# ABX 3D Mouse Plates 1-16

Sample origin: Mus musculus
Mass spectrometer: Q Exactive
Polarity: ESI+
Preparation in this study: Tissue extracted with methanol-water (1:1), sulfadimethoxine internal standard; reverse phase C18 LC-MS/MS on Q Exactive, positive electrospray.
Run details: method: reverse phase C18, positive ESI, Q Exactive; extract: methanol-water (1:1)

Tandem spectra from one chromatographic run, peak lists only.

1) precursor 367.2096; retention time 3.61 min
(367.2097,100)
(91.9281,11)
(224.0665,10)
(59.0496,6)

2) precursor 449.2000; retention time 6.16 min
(449.1976,100)
(172.9528,79)
(210.9679,43)
(228.9782,36)
(154.9425,27)
(190.9629,27)
(431.1903,7)
(393.1718,7)
(136.9321,5)
(204.9122,4)
(169.9280,4)
(164.0217,4)
(218.1840,4)
(379.3512,4)
(93.0319,4)
(410.7500,4)
(78.0347,3)
(65.9411,3)

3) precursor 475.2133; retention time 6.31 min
(475.2141,100)
(172.9523,98)
(228.9786,42)
(154.9418,37)
(190.9629,35)
(210.9683,34)
(433.1989,34)
(451.2110,19)
(339.2219,18)
(457.2026,16)
(136.9309,7)
(434.2092,6)
(321.2115,5)
(452.2172,4)
(192.9571,4)

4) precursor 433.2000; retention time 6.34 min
(172.9526,100)
(433.2025,86)
(154.9417,34)
(190.9623,29)
(210.9677,15)
(415.1941,14)
(228.9794,7)
(136.9315,6)

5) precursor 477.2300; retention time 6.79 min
(477.2289,100)
(172.9525,88)
(228.9784,50)
(210.9679,34)
(154.9418,32)
(190.9628,23)
(298.7060,7)
(367.4244,6)
(90.9244,5)
(83.0858,5)
(136.9306,5)

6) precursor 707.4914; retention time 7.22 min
(184.0736,100)
(707.4935,48)
(185.0766,20)
(86.0966,11)
(91.9296,7)
(501.6643,6)
(501.7457,5)
(87.1003,5)
(254.2305,5)
(261.0722,5)
(325.9043,5)
(90.9160,5)
(303.7418,4)

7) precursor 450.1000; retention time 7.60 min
(409.0759,100)
(90.9768,46)
(360.3243,17)
(72.9375,14)
(410.0787,13)
(224.8800,12)
(284.9520,11)
(155.0109,11)
(208.8820,9)
(433.0844,8)
(95.1009,8)
(118.9879,7)
(133.0700,7)
(299.1943,7)
(105.9158,6)
(59.9363,6)

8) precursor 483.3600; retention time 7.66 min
(483.3668,100)
(437.2030,41)
(115.0368,30)
(89.0596,11)
(124.9378,9)
(341.3040,9)
(62.9821,7)

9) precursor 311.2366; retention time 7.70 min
(311.2344,100)
(71.0859,71)
(293.2260,56)
(99.0805,47)
(189.0063,39)
(81.0702,33)
(279.2320,32)
(95.0856,32)
(147.1172,32)
(67.0546,19)
(107.0858,19)
(174.9897,17)
(203.0226,11)
(109.1016,10)
(83.0855,10)
(135.1169,9)
(211.1486,9)
(199.0266,9)

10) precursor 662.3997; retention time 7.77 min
(359.1674,100)
(358.1588,31)
(55.9349,28)
(183.9814,16)
(165.9716,9)
(239.0359,9)
(90.9477,8)
(179.9869,8)
(360.1717,7)
(340.1473,7)
(307.1401,6)
(310.1367,6)
(209.0257,6)
(245.9512,5)
(72.9375,5)
(441.8290,5)
(155.9874,5)
(91.0543,5)

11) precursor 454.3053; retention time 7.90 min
(454.3055,100)
(421.2109,19)
(156.9647,17)
(319.2594,11)
(62.9822,9)
(158.0336,7)
(423.2206,7)
(97.0706,5)

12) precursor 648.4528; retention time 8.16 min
(310.1592,100)
(90.9478,69)
(55.9350,63)
(131.9868,51)
(329.1785,50)
(151.9766,43)
(72.9375,38)
(113.9764,37)
(129.9711,37)
(342.1495,25)
(161.9603,16)
(185.9973,15)
(73.9451,14)
(71.9297,14)
(308.1422,14)
(147.9823,13)
(128.9633,13)
(347.1896,13)

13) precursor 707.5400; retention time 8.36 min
(184.0735,100)
(185.0772,12)
(86.0965,12)
(125.0001,6)

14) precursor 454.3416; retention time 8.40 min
(454.3422,100)
(172.0500,18)
(305.2829,6)
(313.2729,5)
(175.1065,3)
(147.1352,3)
(56.9448,2)

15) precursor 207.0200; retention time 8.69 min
(115.9642,100)
(133.9748,41)
(184.0018,11)
(156.9910,6)
(116.9724,6)
(165.9912,6)
